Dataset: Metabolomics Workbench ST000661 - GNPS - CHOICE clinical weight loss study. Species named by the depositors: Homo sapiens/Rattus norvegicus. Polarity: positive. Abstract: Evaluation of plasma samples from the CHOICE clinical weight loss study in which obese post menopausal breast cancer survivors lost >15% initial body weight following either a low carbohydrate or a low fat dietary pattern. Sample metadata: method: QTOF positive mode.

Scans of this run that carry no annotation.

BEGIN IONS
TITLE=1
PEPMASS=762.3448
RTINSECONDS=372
758.5616 7
187.0849 6
186.0967 6
186.0773 33
185.0759 41
184.0726 100
125.0006 8
87.1033 4
86.0978 5
END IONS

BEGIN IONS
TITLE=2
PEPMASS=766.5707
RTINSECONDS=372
766.5681 100
764.1782 4
625.5064 92
624.5048 14
623.5001 10
184.0727 29
END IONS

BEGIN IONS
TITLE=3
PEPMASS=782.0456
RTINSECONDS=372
780.0506 5
722.4916 8
184.0732 100
124.9986 5
END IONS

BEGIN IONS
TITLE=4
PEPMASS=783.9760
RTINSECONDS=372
185.0760 17
184.0733 100
125.0001 5
END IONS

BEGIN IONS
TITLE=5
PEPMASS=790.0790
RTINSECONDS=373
599.5048 52
575.5496 68
503.3354 32
502.3422 32
478.3248 100
163.0164 54
END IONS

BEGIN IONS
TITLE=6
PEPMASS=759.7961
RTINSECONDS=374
757.1637 16
497.3421 4
185.0759 35
184.9664 5
184.8570 8
184.0740 100
125.0010 12
86.0993 4
END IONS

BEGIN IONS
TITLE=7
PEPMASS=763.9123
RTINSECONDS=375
761.1453 7
759.5690 40
623.4997 51
576.5023 6
497.3422 6
187.0814 15
186.0788 33
185.0768 58
184.0745 100
125.0015 13
END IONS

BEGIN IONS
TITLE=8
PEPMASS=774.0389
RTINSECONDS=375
388.2630 16
386.2748 64
199.0900 35
198.0901 35
185.0797 93
184.0726 100
END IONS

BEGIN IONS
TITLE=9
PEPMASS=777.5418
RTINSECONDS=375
777.5413 100
775.0925 3
737.4265 3
649.4216 13
640.2604 3
575.5053 9
502.3271 8
490.2941 2
478.3311 10
319.1933 2
END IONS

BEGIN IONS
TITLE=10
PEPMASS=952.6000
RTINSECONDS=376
952.5954 19
758.5672 100
184.0735 13
END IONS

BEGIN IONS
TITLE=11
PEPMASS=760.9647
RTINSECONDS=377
758.1689 5
186.0778 12
185.0763 31
184.0737 100
125.0002 5
END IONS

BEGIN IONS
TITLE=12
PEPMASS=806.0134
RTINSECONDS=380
786.5873 31
785.5918 60
785.5551 16
784.5822 57
747.5906 15
747.5655 36
622.4875 18
621.4758 28
184.0720 100
END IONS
